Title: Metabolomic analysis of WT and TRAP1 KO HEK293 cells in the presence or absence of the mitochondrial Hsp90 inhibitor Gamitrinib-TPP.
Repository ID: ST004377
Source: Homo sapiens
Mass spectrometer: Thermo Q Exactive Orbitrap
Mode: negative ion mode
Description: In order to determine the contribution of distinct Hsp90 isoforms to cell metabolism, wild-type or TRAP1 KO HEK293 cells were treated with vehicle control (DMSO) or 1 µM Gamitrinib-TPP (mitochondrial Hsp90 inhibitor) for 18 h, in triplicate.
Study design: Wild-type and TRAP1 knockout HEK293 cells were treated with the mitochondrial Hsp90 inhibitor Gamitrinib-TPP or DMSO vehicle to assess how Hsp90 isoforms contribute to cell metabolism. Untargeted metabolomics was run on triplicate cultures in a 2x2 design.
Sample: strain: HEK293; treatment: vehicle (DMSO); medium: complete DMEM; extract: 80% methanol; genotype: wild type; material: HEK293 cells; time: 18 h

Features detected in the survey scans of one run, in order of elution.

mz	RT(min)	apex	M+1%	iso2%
603.969	13.58	3.4e5	-	-
625.943	13.58	2.9e5	29	-
314.056	13.58	1.4e5	-	-
182.997	13.58	1.2e5	-	-
286.478	13.58	1.1e5	-	-
264.976	13.58	8.1e4	-	-
350.458	13.58	8.1e4	-	-
643.031	13.58	6.6e4	-	-
284.979	13.58	4.9e4	-	-
641.922	13.58	4.6e4	-	-
126.500	13.58	4.5e4	-	-
536.069	13.58	4.3e4	-	-
416.967	13.61	1.5e5	-	-
609.967	13.61	1.3e5	35	-
583.969	13.61	1.2e5	-	-
174.993	13.61	9.8e4	-	-
361.453	13.61	6.7e4	-	-
636.936	13.61	6.5e4	43	-
528.460	13.61	6.1e4	57	-
645.928	13.61	5.7e4	-	-
549.954	13.61	5.5e4	-	-
124.992	13.61	5.3e4	-	-
648.924	13.61	4.1e4	-	-
233.155	13.61	3.8e4	-	-
476.933	13.61	3.4e4	-	-
119.039	13.61	3.0e4	-	-
767.891	13.61	3.0e4	-	-
294.987	13.63	7.0e4	-	-
169.026	13.63	3.6e4	-	-
164.036	13.63	3.2e4	-	-
149.061	13.63	2.7e4	-	-
565.960	13.65	1.5e5	24	-
165.019	13.65	1.4e5	-	-
337.000	13.65	8.2e4	-	-
202.026	13.65	6.9e4	-	-
627.938	13.65	5.3e4	-	-
587.943	13.65	4.8e4	-	-
577.953	13.65	4.3e4	-	-
376.844	13.65	4.2e4	-	-
271.931	13.65	4.1e4	-	-
96.987	13.65	3.7e4	-	-
332.891	13.67	2.2e5	14	-
272.924	13.67	2.0e5	-	-
647.924	13.67	1.4e5	-	-
745.909	13.67	7.9e4	-	-
542.929	13.67	7.6e4	-	-
452.824	13.67	6.6e4	-	-
146.010	13.67	4.8e4	-	-
412.858	13.67	3.6e4	-	-
472.823	13.67	3.5e4	-	-
131.986	13.67	3.2e4	-	-
346.056	13.67	3.0e4	-	-
374.847	13.69	3.8e5	-	-
480.973	13.69	2.2e5	14	-
255.913	13.69	2.0e5	-	-
500.973	13.69	1.2e5	-	-
256.918	13.69	9.0e4	-	-
350.901	13.69	8.6e4	-	-
274.873	13.69	7.3e4	-	-
454.813	13.69	6.0e4	-	-
225.985	13.69	5.5e4	-	-
357.071	13.69	4.4e4	-	-
315.880	13.71	2.0e5	22	-
296.870	13.71	1.7e5	-	-
135.045	13.71	1.5e5	-	-
256.910	13.71	1.2e5	-	-
308.979	13.71	7.8e4	-	-
358.887	13.71	7.1e4	-	-
669.917	13.71	3.6e4	-	-
164.957	13.71	3.2e4	-	-
166.054	13.71	3.2e4	-	-
120.032	13.71	3.1e4	-	-
167.997	13.73	2.3e5	-	-
392.858	13.73	2.3e5	18	-
316.877	13.73	1.4e5	-	-
410.868	13.73	1.0e5	-	-
470.835	13.73	5.7e4	-	-
156.936	13.73	5.2e4	-	-
139.938	13.73	4.9e4	-	-
159.103	13.73	3.0e4	-	-
137.941	13.75	3.2e5	-	-
434.814	13.75	9.3e4	-	-
136.965	13.75	7.9e4	-	-
375.846	13.75	5.6e4	-	-
558.952	13.75	5.2e4	-	-
164.952	13.75	3.5e4	-	-
424.978	13.75	3.5e4	-	-
450.837	13.75	2.9e4	-	-
416.865	13.78	3.3e4	-	-
175.043	13.78	3.1e4	-	-
468.846	13.78	3.1e4	-	-
200.987	13.78	3.0e4	-	-
297.153	13.78	2.7e4	-	-
273.013	13.80	2.4e5	-	-
275.089	13.80	1.8e5	-	-
390.869	13.80	1.6e5	-	-
742.079	13.80	1.1e5	-	-
522.954	13.80	3.4e4	-	-
175.026	13.80	2.9e4	-	-
476.821	13.80	2.7e4	-	-
